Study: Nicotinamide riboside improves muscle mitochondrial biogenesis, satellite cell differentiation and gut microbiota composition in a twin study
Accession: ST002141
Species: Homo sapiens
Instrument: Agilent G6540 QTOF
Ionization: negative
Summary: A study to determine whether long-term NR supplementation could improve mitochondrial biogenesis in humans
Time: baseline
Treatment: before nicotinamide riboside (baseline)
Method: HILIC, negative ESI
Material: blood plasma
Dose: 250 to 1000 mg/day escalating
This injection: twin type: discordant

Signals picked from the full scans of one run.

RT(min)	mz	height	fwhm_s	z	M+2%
4.10	240.993	9.2e2	9	-	-
4.12	458.996	1.1e3	3	-	-
4.12	466.994	1.0e3	31	-	-
4.12	230.988	9.8e2	29	-	-
4.12	723.000	9.5e2	26	-	-
4.12	542.992	9.2e2	6	-	-
4.12	627.007	8.2e2	5	-	-
4.12	364.995	8.0e2	18	-	-
4.13	400.993	1.2e3	13	-	-
4.13	382.995	1.1e3	28	-	-
4.13	529.003	1.1e3	11	-	-
4.13	656.998	1.0e3	23	-	-
4.13	473.001	9.9e2	4	-	-
4.13	673.003	9.8e2	14	-	-
4.13	594.991	9.4e2	12	-	-
4.13	715.005	9.1e2	26	-	-
4.13	744.999	8.3e2	21	-	-
4.13	857.000	8.2e2	6	-	-
4.14	428.996	1.2e3	5	-	-
4.14	757.001	1.1e3	18	-	-
4.14	702.999	1.1e3	15	-	-
4.14	593.001	1.0e3	23	-	-
4.14	506.993	9.8e2	12	-	-
4.14	324.990	9.6e2	2	-	-
4.14	729.004	9.4e2	10	-	-
4.14	629.001	9.4e2	33	-	-
4.14	274.994	9.4e2	23	-	-
4.14	474.999	8.7e2	10	-	-
4.14	320.993	8.1e2	17	-	-
4.14	897.004	8.1e2	10	-	-
4.14	691.002	8.1e2	17	1	-
4.14	845.004	8.0e2	22	-	-
4.15	554.999	1.1e3	26	-	-
4.15	566.997	1.1e3	12	-	-
4.15	631.000	1.0e3	40	-	-
4.15	737.002	9.9e2	51	-	-
4.15	584.998	9.7e2	23	-	-
4.15	606.995	9.6e2	21	-	-
4.15	813.006	8.8e2	30	-	-
4.15	755.006	8.8e2	40	-	-
4.15	797.002	8.3e2	29	-	-
4.15	705.007	8.2e2	7	-	-
4.15	915.007	8.0e2	16	-	-
4.16	472.993	1.2e3	12	-	-
4.16	484.996	1.1e3	23	-	-
4.16	508.992	1.1e3	7	-	-
4.16	526.998	1.0e3	10	-	-
4.16	480.994	1.0e3	21	-	-
4.16	733.002	9.6e2	32	-	-
4.16	462.994	9.5e2	18	-	-
4.16	259.001	9.5e2	26	-	-
4.16	649.000	9.1e2	24	-	-
4.16	801.001	8.7e2	32	-	-
4.16	713.001	8.6e2	21	-	-
4.16	895.009	8.1e2	12	-	-
4.17	540.994	1.1e3	31	-	-
4.17	436.997	1.1e3	13	-	-
4.17	404.998	9.9e2	22	-	-
4.17	775.008	9.8e2	35	-	-
4.17	410.994	9.7e2	30	-	-
4.17	687.007	9.4e2	6	-	-
4.17	587.002	9.4e2	31	-	-
4.17	242.989	8.9e2	9	-	-
4.17	659.000	8.8e2	4	-	-
4.17	807.002	8.0e2	34	-	-
4.18	532.999	1.2e3	7	-	-
4.18	604.999	1.0e3	60	-	-
4.18	250.995	9.6e2	9	-	-
4.18	503.000	9.4e2	12	-	-
4.18	274.002	9.4e2	2	-	-
4.18	699.005	9.3e2	15	-	-
4.18	478.996	9.2e2	10	-	-
4.18	804.995	9.1e2	4	-	-
4.18	706.999	8.8e2	40	-	-
4.18	787.008	8.4e2	16	-	-
4.19	418.993	1.2e3	46	-	-
4.19	432.998	1.2e3	31	-	-
4.19	544.992	1.2e3	42	-	-
4.19	681.003	1.2e3	46	-	-
4.19	576.998	1.1e3	40	-	-
4.19	496.994	1.1e3	21	-	-
4.19	252.990	1.0e3	9	-	-
4.19	386.995	9.4e2	9	-	-
4.19	709.003	9.3e2	15	-	-
4.19	633.004	9.0e2	11	-	-
4.19	282.993	8.4e2	6	-	-
4.19	460.996	8.4e2	15	-	-
4.19	675.001	8.3e2	24	-	-
4.19	688.994	8.3e2	29	-	-
4.19	667.005	8.1e2	6	-	-
4.20	464.998	1.2e3	12	-	-
4.20	598.999	1.1e3	45	-	-
4.20	414.996	9.8e2	9	-	-
4.20	332.994	9.7e2	18	-	-
4.20	336.991	9.5e2	13	-	-
4.20	408.991	9.4e2	6	-	-
4.20	638.998	9.4e2	26	-	-
4.20	438.987	9.4e2	6	-	-
4.20	550.995	9.3e2	28	-	-
4.20	568.997	8.8e2	13	-	-
4.20	747.010	8.8e2	4	-	-
4.20	421.004	8.6e2	6	-	-
4.20	610.996	8.6e2	14	-	-
4.20	354.995	8.3e2	6	-	-
4.21	318.987	1.2e3	13	-	-
4.21	424.995	1.0e3	16	-	-
4.21	515.000	1.0e3	18	-	-
4.21	516.997	1.0e3	21	-	-
4.21	262.993	9.7e2	23	-	-
4.21	619.003	9.3e2	26	-	-
4.21	348.996	9.2e2	7	-	-
4.21	839.004	8.3e2	52	-	-
4.21	911.009	8.1e2	23	-	-
4.22	332.998	1.1e3	22	-	-
4.22	488.998	1.1e3	9	-	-
4.22	292.987	1.1e3	7	-	-
4.22	354.990	1.1e3	9	-	-
4.22	522.998	1.1e3	24	-	-
4.22	616.993	1.1e3	12	-	-
4.22	581.000	1.0e3	40	-	-
4.22	508.994	9.9e2	24	-	-
4.22	280.986	9.2e2	5	-	-
4.22	620.999	8.4e2	24	-	-
4.22	739.006	8.1e2	14	-	-
4.23	454.997	1.1e3	32	-	-
4.23	344.989	1.1e3	10	-	-
4.23	418.988	9.4e2	7	-	-
4.23	640.996	9.3e2	9	-	-
4.23	761.008	8.0e2	12	-	-
4.24	449.001	1.2e3	19	-	-
4.24	600.997	1.1e3	65	-	-
4.24	560.995	1.0e3	21	-	-
4.24	346.993	9.3e2	12	-	-
4.24	554.995	9.0e2	13	-	-
4.24	602.999	8.7e2	13	-	-
4.25	218.990	1.2e3	13	-	-
4.25	368.995	1.2e3	21	-	-
4.25	546.998	1.1e3	41	-	-
4.25	634.998	9.9e2	27	-	-
4.25	118.992	8.7e2	21	-	-
4.25	398.997	8.1e2	13	-	-
4.26	529.000	1.2e3	7	-	-
4.26	504.999	1.2e3	9	-	-
4.26	367.002	1.1e3	8	-	-
4.26	741.003	8.6e2	23	-	-
4.27	537.001	1.1e3	30	-	-
4.27	502.994	9.6e2	11	-	-
4.27	322.999	8.8e2	8	-	-
4.27	532.993	8.8e2	8	-	-
4.27	607.003	8.3e2	9	-	-
4.28	520.993	9.7e2	18	-	-
4.28	539.000	9.0e2	17	-	-
4.28	749.004	8.3e2	61	-	-
4.28	661.009	8.1e2	7	-	-
4.29	180.990	1.2e3	3	-	-
4.29	426.996	1.1e3	7	-	-
4.29	619.006	9.1e2	16	-	-
4.29	484.993	8.5e2	13	-	-
4.30	352.993	9.5e2	28	-	-
4.30	420.997	9.2e2	15	-	-
4.30	558.998	9.1e2	32	-	-
4.30	388.995	8.6e2	23	-	-
4.30	338.999	8.3e2	4	-	-
4.30	730.998	8.2e2	20	-	-
4.31	396.994	1.3e3	23	-	-
4.31	500.996	1.2e3	29	-	-
4.31	582.998	1.1e3	35	-	-
4.31	575.000	9.7e2	10	-	-
4.32	412.996	1.1e3	9	-	-
4.32	506.997	8.8e2	18	-	-
4.32	380.998	8.5e2	6	-	-
4.33	284.999	1.2e3	7	-	-
4.33	481.001	8.6e2	11	-	-
4.33	747.004	8.6e2	13	-	-
4.33	588.998	8.1e2	7	-	-
4.34	338.990	1.1e3	13	-	-
4.34	569.004	1.0e3	7	-	-
4.34	474.994	9.2e2	13	-	-
4.34	302.987	9.2e2	6	-	-
4.35	230.986	9.2e2	10	-	-
4.35	342.994	8.8e2	7	-	-
4.35	734.995	8.6e2	17	-	-
4.35	693.000	8.4e2	6	-	-
4.35	680.994	8.2e2	7	-	-
4.35	256.986	8.1e2	21	-	-
4.36	228.991	1.1e3	6	-	-
4.36	404.996	1.1e3	13	-	-
4.36	599.005	8.2e2	6	-	-
4.36	336.987	8.1e2	5	-	-
4.37	472.999	1.0e3	21	-	-
4.37	701.003	9.3e2	34	-	-
4.37	521.002	8.4e2	16	-	-
4.38	400.994	1.0e3	12	-	-
4.38	514.997	9.9e2	12	-	-
4.38	666.995	9.5e2	10	-	-
4.38	436.995	9.3e2	11	-	-
4.38	530.996	9.0e2	13	-	-
4.38	392.991	8.6e2	14	-	-
4.38	438.999	8.5e2	21	-	-
4.38	538.988	8.4e2	7	-	-
